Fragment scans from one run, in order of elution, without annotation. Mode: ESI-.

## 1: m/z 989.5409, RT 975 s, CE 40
101.1384 6; 136.1187 6; 169.8990 5; 175.1458 5; 302.2889 8; 366.1936 6; 501.0936 100; 652.8116 7; 705.8107 7; 727.3043 26; 745.3109 27; 782.3242 7

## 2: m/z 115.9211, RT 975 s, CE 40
99.9261 39; 100.9263 1; 115.9210 100

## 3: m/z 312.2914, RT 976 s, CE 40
60.0399 11; 67.0774 11; 175.8594 10; 302.2965 39; 312.2912 100

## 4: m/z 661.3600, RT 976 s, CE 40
101.1372 30; 281.8159 31; 301.1171 29; 302.2988 100; 544.6929 30

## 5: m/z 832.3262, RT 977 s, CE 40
59.0141 100; 78.9591 26; 152.9959 14; 184.1376 14; 281.2492 72; 283.2656 17; 302.2778 25; 302.3167 18; 772.5911 19

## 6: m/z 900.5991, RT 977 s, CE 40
81.1591 16; 108.1679 17; 141.0178 100

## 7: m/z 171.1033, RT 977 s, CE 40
140.8996 31; 171.1033 100

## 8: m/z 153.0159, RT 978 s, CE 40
78.9593 6; 133.0097 100; 134.0094 3; 153.0161 20

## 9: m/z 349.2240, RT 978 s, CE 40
60.1000 8; 71.4418 7; 85.5671 9; 86.4128 9; 91.6162 7; 101.7619 9; 121.0329 8; 125.4792 9; 154.4079 9; 199.4810 7; 207.6493 8; 317.1984 28; 349.2244 100

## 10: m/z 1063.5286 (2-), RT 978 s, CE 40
167.8560 19; 290.0893 89; 302.2985 100; 349.9728 25; 573.1299 26; 574.1308 27; 575.1296 45; 629.0428 29; 729.3068 42; 917.4847 79; 917.9853 61; 1108.5721 25; 1126.7006 24; 1544.8483 55; 1545.8676 34; 1735.4050 29

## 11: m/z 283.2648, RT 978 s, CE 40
96.0317 1; 283.2650 100

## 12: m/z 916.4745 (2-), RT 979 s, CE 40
126.0566 6; 138.0567 5; 142.0515 7; 152.9958 3; 154.0515 7; 168.0672 3; 170.0459 3; 211.2693 2; 255.2342 4; 281.2498 3; 283.2657 3; 283.9146 2; 290.0886 38; 290.1217 4; 291.0935 5; 626.5621 2; 842.5638 3; 916.4733 100; 1542.8527 21; 1543.8500 17; 1544.8566 8; 1680.5006 3

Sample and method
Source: Mus musculus
Mass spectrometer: Thermo Q Exactive HF hybrid Orbitrap
Strain: C57 (wild-type control for Shank3b)
Material: anterior cingulate cortex
Genotype: wild type
Sample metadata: sample source: Anterior Cingulate Cortex; treatment: WT
Study: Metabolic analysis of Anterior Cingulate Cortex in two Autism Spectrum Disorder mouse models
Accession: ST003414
